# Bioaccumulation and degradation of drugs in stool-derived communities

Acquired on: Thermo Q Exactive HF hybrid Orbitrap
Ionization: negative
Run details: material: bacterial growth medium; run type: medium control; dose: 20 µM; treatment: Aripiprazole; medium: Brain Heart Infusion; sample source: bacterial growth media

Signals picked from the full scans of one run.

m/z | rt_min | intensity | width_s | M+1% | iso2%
339.065 | 1.70 | 5.8e5 | 3 | - | -
92.024 | 1.70 | 4.6e5 | 4 | - | -
504.184 | 1.70 | 1.9e5 | 3 | - | -
517.215 | 1.70 | 1.8e5 | 3 | - | -
379.101 | 1.71 | 1.5e6 | 3 | - | -
518.145 | 1.71 | 5.9e5 | 3 | - | -
385.089 | 1.71 | 3.0e5 | 3 | - | -
103.003 | 1.71 | 2.8e5 | 10 | - | -
234.956 | 1.71 | 2.8e5 | 3 | - | -
181.036 | 1.71 | 2.3e5 | 4 | - | -
534.294 | 1.71 | 2.3e5 | 5 | 44 | -
302.561 | 1.71 | 2.1e5 | 3 | - | -
493.125 | 1.71 | 1.8e5 | 3 | - | -
184.958 | 1.71 | 1.6e5 | 4 | - | -
375.116 | 1.71 | 1.5e5 | 2 | - | -
331.022 | 1.71 | 1.4e5 | 26 | - | -
517.149 | 1.71 | 1.4e5 | 2 | - | -
166.050 | 1.71 | 1.4e5 | 5 | - | -
544.169 | 1.72 | 1.3e6 | 3 | 40 | -
322.105 | 1.72 | 8.3e5 | 4 | - | -
244.082 | 1.72 | 7.5e5 | 7 | 15 | -
262.039 | 1.72 | 6.0e5 | 5 | - | -
386.132 | 1.72 | 5.0e5 | 4 | - | -
451.067 | 1.72 | 4.1e5 | 3 | - | -
435.119 | 1.72 | 3.5e5 | 4 | - | -
503.200 | 1.72 | 3.2e5 | 4 | - | -
572.258 | 1.72 | 2.5e5 | 2 | - | -
349.127 | 1.72 | 2.1e5 | 2 | - | -
296.125 | 1.72 | 1.8e5 | 3 | - | -
507.141 | 1.72 | 1.7e5 | 4 | - | -
131.045 | 1.72 | 1.7e5 | 3 | - | -
291.083 | 1.72 | 1.5e5 | 3 | - | -
349.013 | 1.72 | 1.4e5 | 5 | - | -
263.071 | 1.72 | 6.3e5 | 4 | - | -
354.106 | 1.72 | 5.5e5 | 5 | - | -
370.101 | 1.72 | 3.9e5 | 3 | - | -
402.128 | 1.72 | 2.5e5 | 2 | - | -
233.154 | 1.72 | 2.0e5 | 29 | - | -
617.230 | 1.72 | 1.9e5 | 6 | - | -
249.019 | 1.72 | 1.7e5 | 6 | - | -
312.995 | 1.72 | 1.6e5 | 4 | - | -
78.275 | 1.72 | 1.4e5 | 4 | - | -
281.088 | 1.73 | 1.3e6 | 7 | - | -
383.132 | 1.73 | 7.6e5 | 6 | - | -
366.014 | 1.73 | 7.4e5 | 5 | - | -
567.197 | 1.73 | 6.8e5 | 3 | 36 | -
260.114 | 1.73 | 6.4e5 | 3 | - | -
476.179 | 1.73 | 5.5e5 | 3 | - | -
245.114 | 1.73 | 4.4e5 | 4 | - | -
141.018 | 1.73 | 3.7e5 | 3 | - | -
335.111 | 1.73 | 3.5e5 | 2 | - | -
358.198 | 1.73 | 3.4e5 | 3 | - | -
216.087 | 1.73 | 3.0e5 | 4 | - | -
292.083 | 1.73 | 2.2e5 | 4 | - | -
132.029 | 1.73 | 1.8e5 | 10 | - | -
313.013 | 1.73 | 1.7e5 | 6 | - | -
413.024 | 1.73 | 1.7e5 | 4 | - | -
281.026 | 1.73 | 1.7e5 | 5 | - | -
173.926 | 1.73 | 1.6e5 | 6 | - | -
78.274 | 1.73 | 1.6e5 | 4 | - | -
277.185 | 1.73 | 1.4e5 | 4 | - | -
382.162 | 1.73 | 1.4e5 | 4 | - | -
130.992 | 1.73 | 1.4e5 | 4 | - | -
78.023 | 1.74 | 9.5e5 | 4 | - | -
408.117 | 1.74 | 3.8e5 | 4 | - | -
471.186 | 1.74 | 3.5e5 | 3 | - | -
540.177 | 1.74 | 3.1e5 | 3 | - | -
273.146 | 1.74 | 3.0e5 | 7 | - | -
475.159 | 1.74 | 2.9e5 | 3 | - | -
412.020 | 1.74 | 2.8e5 | 6 | - | -
204.981 | 1.74 | 2.6e5 | 4 | - | -
488.179 | 1.74 | 2.2e5 | 2 | - | -
328.152 | 1.74 | 1.8e5 | 6 | - | -
267.010 | 1.74 | 1.7e5 | 7 | - | -
310.552 | 1.74 | 1.6e5 | 4 | - | -
257.114 | 1.74 | 1.5e5 | 3 | - | -
232.932 | 1.74 | 1.5e5 | 3 | - | -
72.992 | 1.74 | 1.5e5 | 15 | - | -
290.034 | 1.74 | 1.4e5 | 7 | - | -
214.085 | 1.74 | 1.4e5 | 2 | - | -
324.157 | 1.74 | 1.4e5 | 3 | - | -
313.032 | 1.74 | 1.4e5 | 5 | - | -
441.200 | 1.74 | 1.4e5 | 4 | - | -
255.026 | 1.74 | 1.3e5 | 5 | - | -
520.089 | 1.74 | 1.3e5 | 3 | - | -
541.173 | 1.75 | 1.2e6 | 3 | 27 | -
188.002 | 1.75 | 1.1e6 | 4 | - | -
155.082 | 1.75 | 1.0e6 | 3 | - | -
78.025 | 1.75 | 1.0e6 | 4 | - | -
148.043 | 1.75 | 9.6e5 | 5 | - | -
201.088 | 1.75 | 7.1e5 | 5 | - | -
169.098 | 1.75 | 5.9e5 | 4 | - | -
401.152 | 1.75 | 4.6e5 | 6 | - | -
139.051 | 1.75 | 4.2e5 | 3 | - | -
317.978 | 1.75 | 3.8e5 | 3 | - | -
411.152 | 1.75 | 3.8e5 | 3 | - | -
490.194 | 1.75 | 3.1e5 | 4 | - | -
453.072 | 1.75 | 2.5e5 | 2 | - | -
273.109 | 1.75 | 2.4e5 | 13 | - | -
433.134 | 1.75 | 2.4e5 | 3 | - | -
364.067 | 1.75 | 2.3e5 | 3 | - | -
263.104 | 1.75 | 2.3e5 | 5 | - | -
127.050 | 1.75 | 2.2e5 | 4 | - | -
313.650 | 1.75 | 2.1e5 | 4 | - | -
244.131 | 1.75 | 2.0e5 | 7 | - | -
421.135 | 1.75 | 1.9e5 | 3 | - | -
247.039 | 1.75 | 1.8e5 | 3 | - | -
352.048 | 1.75 | 1.8e5 | 3 | - | -
116.542 | 1.75 | 1.7e5 | 3 | - | -
183.082 | 1.75 | 1.7e5 | 7 | - | -
279.060 | 1.75 | 1.7e5 | 5 | - | -
190.018 | 1.75 | 1.4e5 | 9 | - | -
116.544 | 1.75 | 1.4e5 | 2 | - | -
241.112 | 1.75 | 1.4e5 | 3 | - | -
297.055 | 1.75 | 1.4e5 | 3 | - | -
115.039 | 1.75 | 1.4e5 | 11 | - | -
341.085 | 1.75 | 1.3e5 | 4 | - | -
191.049 | 1.75 | 1.0e6 | 4 | - | -
399.152 | 1.75 | 7.3e5 | 3 | - | -
512.157 | 1.75 | 6.6e5 | 3 | 34 | -
167.082 | 1.75 | 5.9e5 | 3 | - | -
298.997 | 1.75 | 5.6e5 | 5 | - | -
350.051 | 1.75 | 5.0e5 | 3 | - | -
201.034 | 1.75 | 3.3e5 | 4 | - | -
200.069 | 1.75 | 2.8e5 | 3 | - | -
299.125 | 1.75 | 2.7e5 | 4 | - | -
349.076 | 1.75 | 2.5e5 | 6 | - | -
413.168 | 1.75 | 2.2e5 | 3 | - | -
187.018 | 1.75 | 2.2e5 | 3 | - | -
282.091 | 1.75 | 1.9e5 | 5 | - | -
212.070 | 1.75 | 1.9e5 | 2 | - | -
192.033 | 1.75 | 1.5e5 | 5 | - | -
355.021 | 1.75 | 1.5e5 | 4 | - | -
220.065 | 1.75 | 1.4e5 | 6 | - | -
385.173 | 1.75 | 1.4e5 | 3 | - | -
249.055 | 1.76 | 1.3e6 | 4 | - | -
321.109 | 1.76 | 9.0e5 | 2 | - | -
458.146 | 1.76 | 6.7e5 | 3 | - | -
329.135 | 1.76 | 6.5e5 | 4 | - | -
136.991 | 1.76 | 5.9e5 | 5 | - | -
411.225 | 1.76 | 4.9e5 | 6 | - | -
474.094 | 1.76 | 3.5e5 | 3 | - | -
526.227 | 1.76 | 3.4e5 | 3 | - | -
202.018 | 1.76 | 2.6e5 | 3 | - | -
165.019 | 1.76 | 1.9e5 | 17 | - | -
235.082 | 1.76 | 1.9e5 | 7 | - | -
595.285 | 1.76 | 1.7e5 | 4 | - | -
404.088 | 1.76 | 1.5e5 | 3 | - | -
97.029 | 1.76 | 1.4e5 | 3 | - | -
291.099 | 1.77 | 8.2e5 | 3 | - | -
267.060 | 1.77 | 3.4e5 | 5 | - | -
358.145 | 1.77 | 3.2e5 | 6 | - | -
305.043 | 1.77 | 2.6e5 | 3 | - | -
373.123 | 1.77 | 2.2e5 | 3 | - | -
190.072 | 1.77 | 2.1e5 | 3 | - | -
310.997 | 1.77 | 1.9e5 | 4 | - | -
133.023 | 1.77 | 1.7e5 | 7 | - | -
174.023 | 1.77 | 1.6e5 | 5 | - | -
428.143 | 1.77 | 1.5e5 | 5 | - | -
428.204 | 1.77 | 1.5e5 | 3 | - | -
514.252 | 1.77 | 1.4e5 | 2 | - | -
328.188 | 1.78 | 7.9e5 | 7 | - | -
362.092 | 1.78 | 3.6e5 | 6 | - | -
368.183 | 1.78 | 1.5e5 | 6 | - | -
377.121 | 1.79 | 1.1e6 | 2 | - | -
348.178 | 1.79 | 6.2e5 | 3 | 15 | -
290.115 | 1.79 | 5.8e5 | 3 | 15 | -
360.178 | 1.79 | 4.0e5 | 3 | - | -
336.120 | 1.79 | 2.3e5 | 3 | - | -
362.194 | 1.79 | 2.1e5 | 3 | - | -
425.143 | 1.79 | 1.6e5 | 5 | - | -
318.044 | 1.79 | 1.4e5 | 3 | - | -
369.140 | 1.79 | 1.3e5 | 3 | - | -
356.122 | 1.79 | 5.5e5 | 7 | 13 | -
333.094 | 1.79 | 1.3e5 | 3 | - | -
162.042 | 1.80 | 4.1e5 | 3 | - | -
294.029 | 1.80 | 2.3e5 | 4 | - | -
338.110 | 1.80 | 2.0e5 | 4 | - | -
117.018 | 1.81 | 6.5e5 | 2 | - | -
165.078 | 1.81 | 6.1e5 | 3 | 8 | -
250.057 | 1.81 | 3.2e5 | 3 | - | -
350.143 | 1.81 | 2.2e5 | 3 | - | -
128.959 | 1.81 | 1.4e5 | 10 | - | -
113.035 | 1.82 | 1.5e6 | 3 | - | -
204.051 | 1.82 | 2.1e5 | 3 | - | -
282.156 | 1.82 | 1.9e5 | 3 | - | -
211.083 | 1.82 | 1.8e5 | 3 | - | -
146.938 | 1.82 | 1.2e6 | 11 | - | -
186.113 | 1.82 | 9.2e5 | 6 | 11 | -
342.106 | 1.82 | 8.4e5 | 4 | 11 | -
224.114 | 1.82 | 2.4e5 | 3 | - | -
188.933 | 1.82 | 1.5e5 | 9 | - | -
262.091 | 1.82 | 1.4e5 | 3 | - | -
75.008 | 1.83 | 1.3e6 | 3 | - | -
143.046 | 1.83 | 9.9e5 | 4 | 5 | -
309.102 | 1.83 | 2.0e5 | 3 | - | -
330.078 | 1.83 | 1.3e5 | 3 | - | -
212.104 | 1.83 | 1.3e5 | 5 | - | -
241.083 | 1.84 | 6.0e5 | 4 | 11 | -
245.078 | 1.84 | 5.9e5 | 3 | 9 | -
